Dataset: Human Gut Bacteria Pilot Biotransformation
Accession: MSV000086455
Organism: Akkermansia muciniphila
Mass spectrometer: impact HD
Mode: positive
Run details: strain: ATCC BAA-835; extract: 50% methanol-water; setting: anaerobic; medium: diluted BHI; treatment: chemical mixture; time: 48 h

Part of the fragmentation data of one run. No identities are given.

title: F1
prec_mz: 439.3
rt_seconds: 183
masses: [70.0, 86.0, 110.0, 116.0, 129.1, 183.1, 184.1, 211.1, 229.1, 324.2]
heights: [35, 27, 13, 30, 15, 100, 16, 85, 24, 16]

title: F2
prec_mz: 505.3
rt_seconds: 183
masses: [86.0, 129.1, 130.0, 136.0, 155.0, 183.1, 195.1, 229.1, 230.1, 249.1]
heights: [12, 10, 6, 26, 11, 9, 7, 100, 14, 16]

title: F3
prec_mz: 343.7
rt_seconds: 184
masses: [70.0, 110.0, 112.0, 155.0, 169.1, 186.1, 197.1, 214.1, 217.1, 229.1]
heights: [54, 16, 21, 19, 35, 20, 27, 100, 16, 42]

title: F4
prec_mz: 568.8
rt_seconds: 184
masses: [70.0, 129.1, 133.0, 213.1, 226.1, 230.1, 231.1, 339.2, 468.2, 469.2]
heights: [7, 10, 7, 12, 20, 100, 18, 12, 21, 6]

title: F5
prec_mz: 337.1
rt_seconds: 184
masses: [70.0, 84.0, 110.0, 120.0, 129.1, 147.1, 225.6, 244.1, 293.0, 337.1]
heights: [43, 25, 100, 37, 31, 26, 28, 35, 27, 27]

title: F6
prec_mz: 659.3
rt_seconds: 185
masses: [120.0, 141.1, 169.1, 199.1, 227.1, 229.1, 316.1, 344.2, 345.2, 659.3]
heights: [15, 16, 27, 16, 27, 11, 10, 100, 12, 21]

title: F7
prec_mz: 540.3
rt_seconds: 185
masses: [70.0, 86.0, 155.1, 183.1, 195.1, 200.1, 215.1, 216.1, 308.2, 409.2]
heights: [15, 24, 22, 20, 15, 70, 100, 17, 20, 14]

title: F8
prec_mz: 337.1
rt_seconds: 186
masses: [70.0, 84.0, 110.0, 120.0, 129.1, 225.6, 244.1, 266.1, 293.0, 337.1]
heights: [22, 19, 100, 25, 16, 27, 31, 16, 20, 25]

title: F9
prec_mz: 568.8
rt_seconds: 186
masses: [70.0, 86.0, 129.1, 213.1, 226.1, 230.1, 231.1, 339.2, 468.2, 469.2]
heights: [10, 7, 13, 18, 24, 100, 14, 14, 21, 6]

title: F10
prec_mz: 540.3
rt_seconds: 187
masses: [86.0, 110.0, 116.0, 155.1, 169.1, 200.1, 215.1, 216.1, 227.1, 391.2]
heights: [16, 18, 16, 17, 25, 56, 100, 15, 13, 12]

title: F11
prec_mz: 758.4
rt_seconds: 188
masses: [199.1, 217.1, 227.1, 245.1, 268.1, 344.2, 345.2, 588.3, 589.3, 758.4]
heights: [10, 18, 22, 15, 13, 100, 18, 32, 11, 8]

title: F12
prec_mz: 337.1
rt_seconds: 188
masses: [70.0, 84.0, 110.0, 120.0, 129.1, 217.1, 225.6, 244.1, 293.0, 337.1]
heights: [29, 18, 100, 18, 22, 13, 16, 27, 19, 17]

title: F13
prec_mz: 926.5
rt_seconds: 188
masses: [169.1, 245.1, 455.3, 554.3, 583.3, 682.4, 683.4, 827.4, 923.0, 926.5]
heights: [16, 13, 20, 20, 14, 64, 31, 24, 14, 100]

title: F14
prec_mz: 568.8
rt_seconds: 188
masses: [129.1, 213.1, 217.1, 226.1, 229.1, 230.1, 231.1, 337.1, 468.2, 567.3]
heights: [13, 9, 8, 14, 10, 100, 9, 9, 19, 9]

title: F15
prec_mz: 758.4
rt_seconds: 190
masses: [199.1, 217.1, 227.1, 245.1, 268.1, 344.2, 345.2, 491.2, 588.3, 589.3]
heights: [8, 20, 28, 13, 11, 100, 17, 8, 32, 14]

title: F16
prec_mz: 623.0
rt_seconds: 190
masses: [331.9, 394.0, 414.0, 416.0, 456.0, 476.0, 478.0, 540.0, 558.0, 623.0]
heights: [10, 14, 11, 12, 11, 11, 30, 77, 28, 100]

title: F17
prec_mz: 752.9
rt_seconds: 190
masses: [215.1, 226.1, 316.2, 340.1, 344.2, 453.2, 588.3, 638.3, 653.4, 654.4]
heights: [100, 17, 15, 30, 47, 27, 26, 19, 35, 12]

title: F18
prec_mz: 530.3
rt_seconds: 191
masses: [70.0, 120.0, 127.0, 155.0, 183.1, 217.1, 229.1, 230.1, 284.1, 302.1]
heights: [10, 9, 36, 57, 5, 4, 100, 14, 8, 6]

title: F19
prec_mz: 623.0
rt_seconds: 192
masses: [331.9, 394.0, 416.0, 456.0, 476.0, 478.0, 540.0, 541.0, 558.0, 623.0]
heights: [10, 16, 13, 16, 20, 26, 81, 10, 31, 100]

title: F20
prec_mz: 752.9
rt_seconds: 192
masses: [215.1, 226.1, 316.2, 340.1, 344.2, 453.2, 636.3, 638.4, 653.4, 654.4]
heights: [100, 23, 17, 30, 15, 48, 15, 29, 40, 17]

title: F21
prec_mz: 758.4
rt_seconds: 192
masses: [199.1, 217.1, 227.1, 245.1, 268.1, 340.1, 344.2, 345.2, 588.3, 589.3]
heights: [9, 14, 25, 12, 9, 7, 100, 22, 25, 13]

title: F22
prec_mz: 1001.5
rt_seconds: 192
masses: [230.1, 337.2, 365.2, 577.3, 594.3, 595.3, 741.4, 744.4, 772.4, 1001.5]
heights: [7, 13, 17, 8, 28, 18, 7, 7, 16, 100]

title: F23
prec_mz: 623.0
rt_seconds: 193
masses: [394.0, 414.0, 416.0, 456.0, 476.0, 478.0, 540.0, 541.0, 558.0, 623.0]
heights: [21, 11, 11, 18, 19, 33, 87, 10, 33, 100]

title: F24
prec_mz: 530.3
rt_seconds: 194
masses: [70.0, 120.0, 127.0, 155.0, 183.1, 217.1, 229.1, 230.1, 284.1, 302.1]
heights: [8, 7, 30, 45, 6, 5, 100, 16, 7, 9]

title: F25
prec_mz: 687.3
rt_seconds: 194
masses: [70.0, 212.1, 217.1, 229.1, 230.1, 288.1, 440.2, 441.2, 534.2, 647.3]
heights: [7, 15, 21, 100, 13, 9, 22, 7, 16, 7]

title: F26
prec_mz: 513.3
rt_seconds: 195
masses: [70.0, 120.0, 171.1, 217.1, 245.1, 342.2, 358.2, 427.3, 455.3, 472.3]
heights: [16, 18, 31, 12, 100, 23, 11, 9, 28, 12]

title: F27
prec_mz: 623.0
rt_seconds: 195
masses: [394.0, 414.0, 416.0, 456.0, 476.0, 478.0, 540.0, 541.0, 558.0, 623.0]
heights: [14, 9, 9, 14, 18, 29, 82, 11, 28, 100]

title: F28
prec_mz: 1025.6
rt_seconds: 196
masses: [342.2, 455.3, 583.3, 584.3, 653.4, 781.5, 782.5, 827.4, 828.4, 1025.6]
heights: [13, 9, 25, 10, 9, 28, 14, 100, 42, 32]

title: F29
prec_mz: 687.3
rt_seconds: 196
masses: [212.1, 217.1, 229.1, 230.1, 288.1, 331.1, 428.2, 440.2, 534.2, 685.4]
heights: [17, 16, 100, 10, 7, 7, 18, 17, 13, 9]

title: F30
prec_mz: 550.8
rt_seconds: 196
masses: [136.0, 155.0, 213.1, 217.1, 230.1, 231.1, 235.1, 252.1, 337.2, 365.2]
heights: [23, 10, 10, 16, 100, 14, 15, 11, 38, 15]

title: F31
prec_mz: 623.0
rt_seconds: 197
masses: [394.0, 414.0, 416.0, 456.0, 476.0, 478.0, 540.0, 541.0, 558.0, 623.0]
heights: [16, 14, 11, 15, 19, 31, 83, 10, 32, 100]

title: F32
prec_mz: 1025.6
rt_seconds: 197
masses: [455.3, 583.3, 682.4, 683.4, 781.5, 782.5, 827.4, 828.4, 829.4, 1025.6]
heights: [18, 26, 43, 15, 38, 18, 100, 41, 13, 85]

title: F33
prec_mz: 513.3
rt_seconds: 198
masses: [70.0, 116.0, 120.0, 169.1, 171.1, 227.1, 245.1, 342.2, 427.3, 455.3]
heights: [24, 28, 15, 17, 35, 33, 100, 21, 16, 47]

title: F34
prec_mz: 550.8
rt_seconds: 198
masses: [136.0, 155.0, 183.1, 213.1, 230.1, 231.1, 235.1, 245.1, 337.2, 365.2]
heights: [32, 17, 25, 13, 100, 18, 19, 16, 36, 35]

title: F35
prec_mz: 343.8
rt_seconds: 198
masses: [70.0, 110.0, 129.1, 163.0, 178.1, 223.1, 229.1, 239.6, 244.1, 251.1]
heights: [36, 100, 27, 22, 25, 52, 22, 29, 16, 51]

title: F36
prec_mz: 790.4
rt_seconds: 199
masses: [120.0, 155.0, 229.1, 233.1, 261.1, 286.2, 383.2, 384.2, 530.3, 790.4]
heights: [12, 13, 56, 18, 29, 29, 100, 24, 17, 82]

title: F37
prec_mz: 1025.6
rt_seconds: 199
masses: [197.1, 455.3, 583.3, 682.4, 683.4, 781.5, 827.4, 828.4, 926.5, 1025.6]
heights: [24, 13, 38, 62, 30, 27, 42, 28, 19, 100]

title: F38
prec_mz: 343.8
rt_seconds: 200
masses: [70.0, 110.0, 129.1, 163.0, 217.1, 223.1, 229.1, 239.6, 244.1, 251.1]
heights: [24, 100, 15, 23, 16, 24, 21, 16, 24, 31]

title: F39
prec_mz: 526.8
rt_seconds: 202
masses: [70.0, 86.0, 110.0, 116.0, 129.1, 172.1, 229.1, 230.1, 313.7, 442.3]
heights: [22, 11, 8, 9, 8, 7, 100, 15, 10, 14]

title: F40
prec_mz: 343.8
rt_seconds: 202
masses: [70.0, 104.9, 110.0, 147.1, 163.0, 225.6, 239.6, 244.1, 251.1, 266.1]
heights: [32, 17, 100, 19, 31, 17, 27, 31, 22, 19]

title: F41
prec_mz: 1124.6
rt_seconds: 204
masses: [342.2, 455.3, 583.3, 584.3, 781.5, 782.5, 926.5, 927.5, 928.5, 1124.6]
heights: [9, 12, 34, 14, 44, 24, 100, 48, 12, 52]

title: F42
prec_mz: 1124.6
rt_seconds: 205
masses: [342.2, 344.2, 455.3, 583.3, 584.3, 781.5, 782.5, 926.5, 927.5, 1124.6]
heights: [12, 12, 18, 46, 13, 54, 17, 100, 49, 47]

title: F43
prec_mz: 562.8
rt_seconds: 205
masses: [171.1, 199.1, 199.1, 227.1, 342.2, 344.2, 427.3, 455.3, 472.3, 555.3]
heights: [55, 51, 39, 86, 40, 100, 27, 47, 53, 25]

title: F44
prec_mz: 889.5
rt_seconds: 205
masses: [229.1, 245.1, 263.1, 286.2, 360.2, 383.2, 384.2, 627.4, 628.3, 889.5]
heights: [25, 15, 10, 14, 9, 100, 20, 40, 15, 17]

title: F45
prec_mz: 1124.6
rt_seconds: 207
masses: [472.3, 583.3, 584.3, 653.4, 781.5, 782.5, 926.5, 927.5, 928.5, 1124.6]
heights: [11, 36, 13, 13, 60, 26, 100, 64, 13, 55]

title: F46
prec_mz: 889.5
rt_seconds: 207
masses: [217.1, 229.1, 245.1, 286.2, 360.2, 383.2, 384.2, 627.4, 628.4, 889.5]
heights: [10, 19, 9, 16, 12, 100, 21, 32, 11, 19]

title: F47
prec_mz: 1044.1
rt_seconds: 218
masses: [245.1, 246.1, 583.3, 584.3, 682.4, 827.4, 828.4, 829.4, 926.5, 1032.6]
heights: [100, 17, 31, 9, 6, 41, 19, 9, 6, 9]

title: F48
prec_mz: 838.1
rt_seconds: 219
masses: [245.1, 246.1, 342.2, 453.2, 455.3, 472.3, 583.3, 584.3, 653.4, 827.4]
heights: [100, 19, 13, 13, 14, 13, 17, 14, 16, 18]

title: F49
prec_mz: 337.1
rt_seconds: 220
masses: [70.0, 84.0, 110.0, 120.0, 129.1, 147.1, 225.6, 244.1, 293.0, 337.1]
heights: [28, 19, 100, 14, 16, 14, 29, 31, 22, 34]

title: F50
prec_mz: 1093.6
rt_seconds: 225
masses: [227.1, 326.2, 344.2, 345.2, 455.3, 472.2, 583.3, 638.4, 926.5, 927.5]
heights: [12, 10, 100, 25, 7, 12, 14, 7, 46, 17]

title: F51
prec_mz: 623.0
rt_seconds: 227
masses: [394.0, 414.0, 416.0, 456.0, 476.0, 478.0, 540.0, 541.0, 558.0, 623.0]
heights: [16, 12, 8, 18, 18, 31, 82, 8, 30, 100]

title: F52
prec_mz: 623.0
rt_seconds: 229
masses: [394.0, 414.0, 416.0, 456.0, 476.0, 478.0, 540.0, 541.0, 558.0, 623.0]
heights: [16, 13, 13, 15, 18, 35, 92, 10, 30, 100]

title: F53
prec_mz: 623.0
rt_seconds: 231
masses: [394.0, 414.0, 416.0, 456.0, 476.0, 478.0, 540.0, 541.0, 558.0, 623.0]
heights: [16, 10, 13, 14, 16, 27, 76, 9, 27, 100]

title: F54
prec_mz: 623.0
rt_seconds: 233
masses: [331.9, 394.0, 414.0, 416.0, 456.0, 476.0, 478.0, 540.0, 558.0, 623.0]
heights: [10, 17, 12, 10, 16, 21, 29, 81, 31, 100]

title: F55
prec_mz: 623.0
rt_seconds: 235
masses: [394.0, 414.0, 416.0, 456.0, 476.0, 478.0, 540.0, 541.0, 558.0, 623.0]
heights: [17, 10, 14, 18, 19, 36, 90, 11, 34, 100]

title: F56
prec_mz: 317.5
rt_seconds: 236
masses: [86.0, 98.9, 105.0, 110.0, 115.0, 129.1, 149.0, 150.0, 253.0, 293.0]
heights: [6, 6, 46, 9, 6, 12, 100, 13, 9, 13]

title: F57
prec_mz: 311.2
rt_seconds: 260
masses: [105.0, 111.0, 125.0, 149.0, 153.0, 163.1, 191.1, 209.1, 210.1, 237.1]
heights: [7, 12, 7, 8, 23, 8, 11, 100, 10, 16]

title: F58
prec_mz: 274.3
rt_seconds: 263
masses: [98.9, 102.0, 106.0, 195.1, 213.2, 230.2, 256.2, 274.3]
heights: [9, 6, 16, 7, 5, 8, 11, 100]

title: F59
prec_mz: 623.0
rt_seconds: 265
masses: [331.9, 394.0, 414.0, 416.0, 456.0, 476.0, 478.0, 540.0, 558.0, 623.0]
heights: [10, 16, 11, 15, 18, 22, 41, 91, 30, 100]

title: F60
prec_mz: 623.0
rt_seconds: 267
masses: [394.0, 414.0, 416.0, 456.0, 476.0, 478.0, 540.0, 541.0, 558.0, 623.0]
heights: [17, 11, 11, 15, 20, 32, 95, 9, 32, 100]

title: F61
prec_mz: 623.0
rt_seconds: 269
masses: [394.0, 414.0, 416.0, 456.0, 476.0, 478.0, 540.0, 541.0, 558.0, 623.0]
heights: [18, 14, 14, 14, 20, 35, 95, 12, 36, 100]

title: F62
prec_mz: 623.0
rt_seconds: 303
masses: [331.9, 394.0, 414.0, 416.0, 456.0, 476.0, 478.0, 540.0, 558.0, 623.0]
heights: [11, 17, 10, 12, 16, 18, 32, 89, 28, 100]

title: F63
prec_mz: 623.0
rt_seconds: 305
masses: [394.0, 414.0, 416.0, 456.0, 476.0, 478.0, 540.0, 541.0, 558.0, 623.0]
heights: [22, 13, 10, 16, 25, 44, 100, 15, 28, 99]

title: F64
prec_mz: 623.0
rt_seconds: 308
masses: [331.9, 394.0, 414.0, 416.0, 456.0, 476.0, 478.0, 540.0, 558.0, 623.0]
heights: [9, 14, 13, 13, 16, 18, 30, 75, 24, 100]

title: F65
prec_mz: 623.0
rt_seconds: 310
masses: [331.9, 394.0, 416.0, 456.0, 476.0, 478.0, 540.0, 541.0, 558.0, 623.0]
heights: [10, 19, 12, 15, 14, 36, 95, 8, 37, 100]

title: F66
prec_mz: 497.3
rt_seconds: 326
masses: [120.9, 128.9, 162.0, 309.1, 353.1, 441.2, 442.2, 497.2, 497.3]
heights: [4, 4, 4, 4, 5, 23, 16, 4, 100]

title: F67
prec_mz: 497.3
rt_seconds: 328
masses: [104.9, 128.9, 187.0, 441.2, 442.2, 497.3]
heights: [4, 6, 9, 38, 6, 100]

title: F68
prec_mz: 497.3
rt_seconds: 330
masses: [104.9, 107.9, 187.0, 337.1, 364.2, 441.2, 442.2, 497.3]
heights: [4, 3, 4, 3, 2, 27, 4, 100]

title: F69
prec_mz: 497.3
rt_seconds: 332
masses: [104.9, 123.0, 128.9, 162.0, 176.0, 187.0, 385.1, 441.2, 442.2, 497.3]
heights: [3, 2, 3, 2, 2, 3, 2, 20, 7, 100]

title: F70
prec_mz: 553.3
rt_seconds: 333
masses: [251.0, 252.0, 307.1, 308.1, 363.2, 364.2, 419.2, 420.2, 475.3, 497.3]
heights: [13, 3, 50, 10, 100, 29, 27, 13, 6, 4]

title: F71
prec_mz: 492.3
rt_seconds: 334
masses: [104.9, 251.0, 307.1, 308.1, 363.2, 364.2, 419.2, 420.2, 441.2, 475.3]
heights: [5, 32, 69, 9, 100, 24, 25, 6, 7, 7]

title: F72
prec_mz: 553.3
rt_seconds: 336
masses: [229.0, 251.0, 305.0, 307.1, 308.1, 363.2, 364.2, 419.2, 420.2, 475.3]
heights: [8, 17, 9, 54, 10, 100, 27, 36, 6, 7]

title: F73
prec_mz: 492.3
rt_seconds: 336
masses: [104.9, 184.9, 187.0, 251.0, 307.1, 308.1, 363.2, 364.2, 419.2, 441.2]
heights: [10, 7, 6, 29, 64, 10, 100, 26, 29, 15]

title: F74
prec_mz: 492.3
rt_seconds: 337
masses: [104.9, 187.0, 251.0, 307.1, 308.1, 363.2, 364.2, 419.2, 420.2, 441.2]
heights: [13, 15, 26, 60, 15, 100, 16, 23, 14, 10]

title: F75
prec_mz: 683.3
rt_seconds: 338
masses: [128.9, 188.9, 229.0, 353.0, 519.3, 520.3, 521.3, 683.3]
heights: [5, 3, 15, 6, 100, 33, 4, 4]

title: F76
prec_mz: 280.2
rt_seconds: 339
masses: [72.0, 79.0, 95.0, 105.0, 109.1, 191.1, 193.1, 205.1]
heights: [45, 39, 100, 97, 39, 46, 40, 40]

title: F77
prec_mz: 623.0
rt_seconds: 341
masses: [331.9, 394.0, 414.0, 416.0, 456.0, 476.0, 478.0, 540.0, 558.0, 623.0]
heights: [10, 14, 14, 10, 14, 22, 38, 89, 24, 100]

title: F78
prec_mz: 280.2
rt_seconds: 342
masses: [91.0, 95.0, 97.0, 105.0, 121.1, 202.0]
heights: [50, 100, 99, 43, 64, 42]

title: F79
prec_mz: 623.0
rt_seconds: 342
masses: [394.0, 414.0, 416.0, 456.0, 476.0, 478.0, 540.0, 541.0, 558.0, 623.0]
heights: [12, 12, 15, 19, 25, 35, 77, 11, 37, 100]

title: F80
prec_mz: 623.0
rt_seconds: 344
masses: [351.9, 394.0, 416.0, 456.0, 476.0, 478.0, 540.0, 541.0, 558.0, 623.0]
heights: [11, 18, 15, 20, 13, 32, 74, 10, 28, 100]

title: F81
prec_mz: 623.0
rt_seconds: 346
masses: [289.9, 331.9, 394.0, 414.0, 456.0, 476.0, 478.0, 540.0, 558.0, 623.0]
heights: [13, 10, 16, 15, 23, 22, 31, 89, 34, 100]

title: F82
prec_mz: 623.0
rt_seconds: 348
masses: [331.9, 394.0, 414.0, 416.0, 456.0, 476.0, 478.0, 540.0, 558.0, 623.0]
heights: [9, 16, 10, 11, 10, 20, 33, 82, 39, 100]

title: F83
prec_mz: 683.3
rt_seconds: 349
masses: [104.9, 187.0, 188.9, 229.0, 271.0, 519.3, 520.3]
heights: [6, 7, 9, 22, 6, 100, 46]

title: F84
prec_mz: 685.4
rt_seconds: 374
masses: [104.9, 107.9, 184.9, 229.0, 346.8, 508.7, 519.3, 520.3, 683.3, 685.4]
heights: [9, 11, 14, 7, 6, 5, 30, 16, 10, 100]

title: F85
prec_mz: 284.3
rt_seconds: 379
masses: [83.0, 102.0, 116.1, 120.9, 125.1, 158.1, 163.1, 284.3, 284.3]
heights: [7, 8, 4, 5, 5, 4, 5, 100, 17]

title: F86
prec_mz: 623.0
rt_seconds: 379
masses: [331.9, 394.0, 414.0, 416.0, 456.0, 476.0, 478.0, 540.0, 558.0, 623.0]
heights: [8, 19, 9, 6, 10, 13, 22, 69, 26, 100]

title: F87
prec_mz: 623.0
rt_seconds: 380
masses: [184.9, 394.0, 414.0, 456.0, 458.0, 476.0, 478.0, 540.0, 558.0, 623.0]
heights: [7, 16, 12, 22, 8, 18, 25, 82, 25, 100]

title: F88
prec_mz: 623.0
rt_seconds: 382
masses: [184.9, 394.0, 414.0, 416.0, 456.0, 476.0, 478.0, 540.0, 558.0, 623.0]
heights: [8, 9, 11, 11, 12, 11, 26, 74, 27, 100]

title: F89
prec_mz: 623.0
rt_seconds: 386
masses: [331.9, 394.0, 414.0, 416.0, 456.0, 476.0, 478.0, 540.0, 558.0, 623.0]
heights: [9, 9, 11, 11, 15, 17, 30, 70, 21, 100]

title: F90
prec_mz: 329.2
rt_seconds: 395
masses: [80.9, 184.9, 185.9, 186.9, 329.1, 329.2]
heights: [5, 100, 20, 9, 5, 20]

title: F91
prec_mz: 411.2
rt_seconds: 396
masses: [104.9, 163.0, 184.9, 187.0, 269.0, 329.2, 330.2, 351.2, 411.2]
heights: [25, 5, 57, 6, 5, 100, 17, 5, 5]

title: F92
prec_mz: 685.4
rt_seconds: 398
masses: [184.9, 185.9, 284.8, 307.1, 346.8, 446.7, 519.3, 520.3, 685.3, 685.4]
heights: [5, 2, 4, 2, 6, 2, 13, 3, 1, 100]

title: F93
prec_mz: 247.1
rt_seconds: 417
masses: [107.0, 124.0, 125.1, 148.0, 165.1, 167.0, 184.9, 185.9]
heights: [6, 100, 7, 18, 5, 15, 24, 6]

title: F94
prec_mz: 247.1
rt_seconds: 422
masses: [80.9, 107.0, 107.9, 124.0, 125.0, 148.1, 167.0, 184.9, 185.9, 189.1]
heights: [6, 8, 5, 100, 5, 13, 7, 22, 10, 4]

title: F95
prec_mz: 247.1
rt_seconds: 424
masses: [80.9, 104.9, 107.0, 124.0, 125.0, 148.0, 162.9, 165.1, 184.9]
heights: [14, 8, 5, 100, 6, 11, 8, 18, 16]

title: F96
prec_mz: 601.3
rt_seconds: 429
masses: [104.9, 175.0, 184.9, 242.8, 284.8, 337.1, 346.8, 519.3, 520.3, 601.5]
heights: [4, 4, 13, 4, 5, 4, 5, 100, 33, 4]

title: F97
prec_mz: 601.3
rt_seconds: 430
masses: [184.9, 185.9, 187.0, 242.8, 284.8, 424.8, 519.3, 520.3, 521.3, 599.5]
heights: [14, 4, 4, 3, 4, 5, 100, 32, 8, 5]

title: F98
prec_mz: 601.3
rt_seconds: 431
masses: [184.9, 284.8, 346.8, 519.3, 520.3, 521.3, 599.5, 601.5, 601.5]
heights: [19, 6, 4, 100, 28, 4, 4, 4, 5]

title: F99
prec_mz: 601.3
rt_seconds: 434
masses: [104.9, 184.9, 266.9, 284.8, 519.3, 520.3, 601.5, 601.5]
heights: [5, 15, 4, 4, 100, 31, 4, 3]

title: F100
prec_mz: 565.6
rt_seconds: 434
masses: [184.9, 281.3, 282.3, 283.3, 299.3, 300.3, 310.3, 311.3, 327.3, 565.6]
heights: [37, 14, 100, 14, 24, 10, 72, 28, 32, 11]
